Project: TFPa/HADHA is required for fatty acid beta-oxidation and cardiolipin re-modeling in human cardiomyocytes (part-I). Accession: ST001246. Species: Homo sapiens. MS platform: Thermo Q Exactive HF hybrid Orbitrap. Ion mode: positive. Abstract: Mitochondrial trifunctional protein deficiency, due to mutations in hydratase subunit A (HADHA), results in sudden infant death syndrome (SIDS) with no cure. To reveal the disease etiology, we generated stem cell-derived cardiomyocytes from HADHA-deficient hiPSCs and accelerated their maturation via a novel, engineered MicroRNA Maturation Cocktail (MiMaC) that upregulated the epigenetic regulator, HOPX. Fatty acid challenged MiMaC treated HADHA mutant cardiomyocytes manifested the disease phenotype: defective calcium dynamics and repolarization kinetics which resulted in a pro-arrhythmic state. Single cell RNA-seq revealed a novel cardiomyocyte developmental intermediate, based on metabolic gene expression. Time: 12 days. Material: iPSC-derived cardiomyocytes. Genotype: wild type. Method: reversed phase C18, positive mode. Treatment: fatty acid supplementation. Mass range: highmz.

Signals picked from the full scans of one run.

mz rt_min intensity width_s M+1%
1473.976 9.24 1.5e7 6 90
1495.037 9.29 8.2e6 6 84
1478.009 9.29 7.7e6 6 90
1499.991 9.29 5.2e6 6 89
1508.962 9.29 4.9e5 9 142
1521.971 9.31 1.7e6 6 89
1543.957 9.31 8.8e5 6 98
1520.458 9.31 5.8e5 6 59
1509.970 9.31 5.5e5 6 -
1471.038 9.55 5.7e6 5 89
1454.011 9.55 5.6e6 5 92
1475.992 9.55 3.8e6 6 92
1497.970 9.55 1.4e6 6 105
1519.957 9.55 1.1e6 7 96
1427.995 9.55 7.0e5 5 86
1445.023 9.55 6.2e5 5 93
1449.978 9.55 5.8e5 6 89
1525.996 9.57 5.7e5 7 -
1503.011 9.59 2.4e6 6 51
1523.986 9.59 1.2e6 7 -
1480.026 9.60 4.6e6 5 89
1497.054 9.60 4.5e6 6 90
1502.007 9.60 2.7e6 6 -
1524.990 9.60 1.1e6 7 -
1506.041 9.60 9.7e5 5 83
1523.067 9.60 9.1e5 4 76
1545.973 9.60 7.9e5 8 93
1505.022 9.60 5.6e5 7 -
1528.024 9.63 6.2e5 6 92
1456.028 9.88 6.3e5 5 83
1473.055 9.88 5.8e5 5 86
1478.009 9.88 5.0e5 6 83
1482.043 9.90 4.6e5 5 90
1499.070 9.90 4.5e5 5 77
1706.449 9.98 4.9e5 3 115
1732.464 10.00 7.7e5 4 -
1734.470 10.00 5.6e5 4 44
1733.467 10.01 9.0e5 4 -
1758.480 10.01 7.9e5 4 123
1784.494 10.02 4.5e5 4 115
1784.494 10.23 1.1e6 4 124
1810.509 10.23 9.0e5 5 130
1758.479 10.23 8.6e5 3 124
1836.525 10.23 5.5e5 5 128
1708.463 10.27 6.1e5 3 118
1682.447 10.27 4.5e5 2 113
1735.481 10.29 6.8e5 5 -
1734.477 10.30 5.6e5 6 -
1632.431 10.31 6.3e5 3 109
1658.446 10.33 1.6e6 3 118
1760.492 10.33 6.9e5 3 128
1787.511 10.33 6.4e5 3 -
1684.462 10.34 3.4e6 3 117
1710.478 10.36 5.8e6 4 118
1705.523 10.36 1.2e6 3 115
1679.507 10.36 6.4e5 3 119
1731.538 10.38 1.1e6 3 127
1736.493 10.38 5.5e6 4 121
1762.508 10.38 3.9e6 4 126
1757.554 10.38 8.2e5 4 120
1788.524 10.41 1.7e6 4 119
1840.558 10.54 8.6e5 4 130
1814.543 10.54 7.8e5 4 130
1866.574 10.57 6.0e5 4 127
1814.543 10.66 5.3e5 3 126
1840.558 10.66 5.3e5 3 131
1712.491 10.67 4.7e5 2 117
1738.506 10.68 1.5e6 2 121
1764.522 10.68 1.9e6 3 124
1636.461 10.68 1.3e6 3 111
1790.538 10.68 9.0e5 3 119
1631.506 10.68 4.6e5 4 116
1662.477 10.70 4.3e6 4 117
1691.502 10.70 2.1e6 5 -
1657.522 10.70 1.7e6 4 114
1688.493 10.73 7.0e6 5 119
1709.554 10.73 2.7e6 4 124
1683.538 10.73 2.6e6 4 118
1692.505 10.73 6.2e5 5 27
1714.508 10.74 7.8e6 4 121
1740.524 10.74 7.8e6 4 122
1735.569 10.74 2.2e6 4 130
1319.234 10.74 1.4e6 4 102
1761.585 10.74 1.3e6 4 123
1293.218 10.74 7.8e5 4 97
1770.553 10.74 5.8e5 4 -
1324.189 10.74 5.6e5 5 100
1506.340 10.74 4.9e5 5 109
1766.540 10.76 5.3e6 4 124
1499.411 10.76 4.4e5 4 -
1787.601 10.77 5.9e5 4 -
1792.555 10.79 2.6e6 4 127
1818.571 10.79 9.2e5 4 125
1788.604 10.79 7.6e5 4 62
1500.410 10.79 4.6e5 4 -
1692.524 11.09 9.7e5 4 112
1745.559 11.10 5.8e6 4 62
1718.540 11.10 3.1e6 4 123
1713.586 11.10 1.3e6 4 115
1739.601 11.11 1.9e6 4 119
